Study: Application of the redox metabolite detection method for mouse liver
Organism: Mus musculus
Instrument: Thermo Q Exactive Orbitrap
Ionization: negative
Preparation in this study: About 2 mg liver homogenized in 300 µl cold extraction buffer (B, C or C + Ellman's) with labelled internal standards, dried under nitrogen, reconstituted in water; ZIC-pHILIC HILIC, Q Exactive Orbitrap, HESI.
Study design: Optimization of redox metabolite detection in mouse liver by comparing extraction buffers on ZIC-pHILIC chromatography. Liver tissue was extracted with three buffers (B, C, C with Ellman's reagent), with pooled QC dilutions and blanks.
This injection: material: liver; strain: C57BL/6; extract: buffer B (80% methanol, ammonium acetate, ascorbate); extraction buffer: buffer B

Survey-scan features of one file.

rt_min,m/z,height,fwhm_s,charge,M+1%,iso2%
0.16,94.981,2.4e6,9,-,-,-
0.16,117.929,2.3e5,35,-,-,-
0.18,91.022,6.0e5,20,-,-,-
0.18,216.854,2.1e5,5,-,-,-
0.28,94.981,2.5e6,9,-,-,-
0.41,135.945,4.9e5,20,-,-,-
0.41,294.831,2.0e5,3,-,-,-
0.41,216.854,1.7e5,6,-,-,-
0.53,91.022,5.7e5,12,-,-,-
0.56,116.929,1.4e6,32,-,-,-
0.58,94.981,2.4e6,20,-,-,-
0.58,272.883,2.5e5,3,-,-,-
0.71,115.076,3.9e5,11,-,-,-
0.71,89.024,2.8e5,57,-,-,-
0.83,91.022,5.8e5,23,-,-,-
0.83,121.030,3.3e5,41,-,-,-
0.86,115.076,3.9e5,14,-,-,-
1.01,115.076,3.8e5,11,-,-,-
1.11,135.945,3.5e5,9,-,-,-
1.19,135.971,9.2e5,83,-,-,-
1.19,115.076,3.8e5,8,-,-,-
1.19,89.024,2.9e5,12,-,-,-
1.26,89.024,2.6e5,6,-,-,-
1.31,100.986,2.1e5,6,-,-,-
1.39,135.945,3.4e5,8,-,-,-
1.51,121.030,3.1e5,6,-,-,-
1.66,89.024,3.0e5,20,-,-,-
1.74,747.522,7.7e5,9,1,46,12
1.74,819.522,3.6e5,7,1,54,25
1.74,865.508,3.1e5,9,1,49,-
1.74,773.539,2.5e5,9,1,45,21
1.74,745.506,2.4e5,9,1,48,-
1.74,817.507,2.0e5,10,1,58,-
1.76,465.305,2.6e5,7,1,38,-
1.76,416.761,1.9e5,7,2,55,-
1.76,885.555,3.3e6,9,1,54,21
1.76,857.524,8.9e5,10,1,52,-
1.76,810.534,8.8e5,10,1,50,17
1.76,834.532,8.7e5,9,1,51,19
1.76,806.502,3.9e5,9,1,55,-
